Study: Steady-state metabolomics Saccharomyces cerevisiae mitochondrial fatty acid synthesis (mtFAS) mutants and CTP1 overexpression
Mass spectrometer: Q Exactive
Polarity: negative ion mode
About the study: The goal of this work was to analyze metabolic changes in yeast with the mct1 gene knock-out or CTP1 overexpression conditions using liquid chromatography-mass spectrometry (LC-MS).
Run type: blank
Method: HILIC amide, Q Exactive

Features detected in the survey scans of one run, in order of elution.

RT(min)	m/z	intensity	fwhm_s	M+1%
2.10	190.110	1.1e6	3	-
2.10	236.069	1.1e6	3	-
2.10	270.099	1.1e6	3	-
2.10	289.095	1.1e6	3	-
2.10	232.120	1.1e6	4	-
2.10	214.085	1.0e6	6	-
2.10	261.089	9.8e5	4	-
2.10	265.095	9.6e5	4	-
2.10	271.131	9.5e5	12	-
2.10	310.142	9.0e5	3	-
2.10	288.100	8.7e5	5	-
2.12	103.018	9.1e5	4	-
2.13	80.002	8.7e5	2	-
2.14	101.000	1.3e6	2	-
2.14	128.026	1.0e6	4	-
2.14	123.040	8.7e5	14	-
2.15	151.099	1.7e6	2	-
2.15	175.099	1.3e6	2	-
2.15	91.033	1.2e6	3	-
2.15	157.124	2.0e6	2	-
2.15	163.986	1.1e6	3	-
2.16	162.894	9.6e5	6	-
2.16	136.892	2.9e6	1	-
2.17	106.037	1.2e6	1	-
2.18	106.045	3.2e6	1	-
2.18	106.048	1.3e6	1	-
2.18	111.020	3.5e6	16	-
2.19	172.991	1.7e6	3	-
2.20	209.155	3.0e6	4	-
2.20	253.144	1.6e6	3	-
2.21	82.030	3.6e6	4	-
2.21	106.047	1.2e6	1	-
2.21	97.005	4.2e6	2	-
2.21	82.041	4.1e6	2	-
2.21	134.040	1.4e6	11	-
2.21	113.000	1.2e6	3	-
2.21	106.005	1.1e6	2	-
2.21	118.045	9.0e5	7	-
2.22	111.020	4.2e6	7	-
2.22	101.000	2.3e6	2	-
